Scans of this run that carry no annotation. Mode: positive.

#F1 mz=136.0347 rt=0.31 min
- 84.9596 | 4
- 97.0076 | 10
- 99.0032 | 16
- 111.0231 | 3
- 113.0187 | 35
- 122.0190 | 100
- 136.0346 | 29

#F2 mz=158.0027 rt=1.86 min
- 55.9349 | 9
- 72.9376 | 6
- 74.9378 | 8
- 78.9971 | 16
- 90.9765 | 8
- 97.0075 | 54
- 106.9919 | 52
- 115.8961 | 6
- 115.9635 | 19
- 117.9588 | 9
- 125.0023 | 100
- 128.9504 | 12
- 133.9743 | 7
- 146.9607 | 13

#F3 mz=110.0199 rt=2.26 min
- 72.9372 | 3
- 77.9988 | 10
- 86.0064 | 4
- 87.0040 | 100
- 88.0041 | 2
- 90.9476 | 2
- 96.0092 | 10

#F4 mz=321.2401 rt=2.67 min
- 128.8744 | 5
- 188.1619 | 5
- 213.9695 | 5
- 281.0499 | 10
- 283.0291 | 17
- 299.0614 | 100
- 321.2424 | 6

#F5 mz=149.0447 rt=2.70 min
- 57.0456 | 21
- 65.0388 | 31
- 91.0574 | 32
- 105.0332 | 30
- 121.0284 | 60
- 123.9637 | 25
- 149.0447 | 100

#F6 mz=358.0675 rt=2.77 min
- 65.9743 | 3
- 73.0469 | 34
- 75.0437 | 9
- 91.0573 | 100
- 92.0567 | 10
- 93.0364 | 5
- 93.0539 | 24
- 270.9750 | 9
- 285.0095 | 9
- 286.0107 | 4
- 287.0065 | 38
- 288.0062 | 10
- 305.0165 | 5
- 358.0681 | 16

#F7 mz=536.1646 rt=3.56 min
- 73.0469 | 11
- 91.0572 | 28
- 149.0445 | 16
- 167.0551 | 42
- 223.0625 | 6
- 225.0421 | 6
- 239.0941 | 9
- 281.0515 | 13
- 283.0306 | 5
- 299.0611 | 100
- 300.0613 | 9
- 344.9763 | 16
- 359.0269 | 9
- 415.0359 | 7

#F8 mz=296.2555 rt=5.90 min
- 64.0463 | 3
- 90.9765 | 11
- 159.9661 | 4
- 296.2556 | 100

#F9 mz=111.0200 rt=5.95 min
- 69.0450 | 4
- 70.9419 | 3
- 72.9372 | 4
- 77.9988 | 8
- 87.0039 | 100
- 88.0042 | 9
- 96.0090 | 10
- 97.0093 | 6

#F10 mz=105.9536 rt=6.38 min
- 56.9651 | 5
- 60.9868 | 9
- 62.9295 | 3
- 63.9279 | 4
- 64.0185 | 3
- 64.9276 | 75
- 65.9407 | 20
- 78.9969 | 16
- 88.0753 | 3
- 97.0075 | 100
- 99.0029 | 9

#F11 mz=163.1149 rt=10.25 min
- 72.9373 | 25
- 90.9476 | 12
- 100.0241 | 8
- 105.0334 | 7
- 111.0128 | 3
- 113.9635 | 100
- 118.0346 | 3
- 131.9742 | 43
- 145.0405 | 3
- 145.0648 | 5
- 163.1116 | 4

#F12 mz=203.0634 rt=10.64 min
- 74.8748 | 4
- 111.9682 | 38
- 129.9785 | 18
- 152.9948 | 9
- 192.7833 | 6
- 203.0633 | 100

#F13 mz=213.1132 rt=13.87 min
- 80.0933 | 2
- 129.0476 | 9
- 131.0273 | 3
- 145.0426 | 13
- 179.1002 | 2
- 195.1307 | 8
- 197.1108 | 4
- 213.1131 | 100

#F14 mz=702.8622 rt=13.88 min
- 90.9765 | 59
- 128.8976 | 4
- 152.9881 | 3
- 156.9081 | 4
- 158.9639 | 60
- 171.0657 | 4
- 197.8893 | 3
- 226.9512 | 100
- 362.9260 | 12
- 554.9141 | 4
- 696.8317 | 4

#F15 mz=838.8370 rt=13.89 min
- 90.9766 | 46
- 158.9637 | 57
- 201.7639 | 6
- 226.9512 | 100
- 281.2538 | 8
- 362.9267 | 21
- 812.9230 | 7

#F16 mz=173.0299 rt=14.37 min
- 90.9029 | 8
- 97.0077 | 2
- 99.0030 | 15
- 107.9500 | 2
- 122.0190 | 61
- 125.9610 | 5
- 130.9662 | 4
- 131.9297 | 10
- 131.9742 | 4
- 132.0034 | 15
- 148.9771 | 13
- 149.9401 | 28
- 150.0139 | 100
- 150.9658 | 7

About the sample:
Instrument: Q Exactive
Run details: run type: blank; method: C18 reversed-phase, positive mode, Q Exactive DDA
Data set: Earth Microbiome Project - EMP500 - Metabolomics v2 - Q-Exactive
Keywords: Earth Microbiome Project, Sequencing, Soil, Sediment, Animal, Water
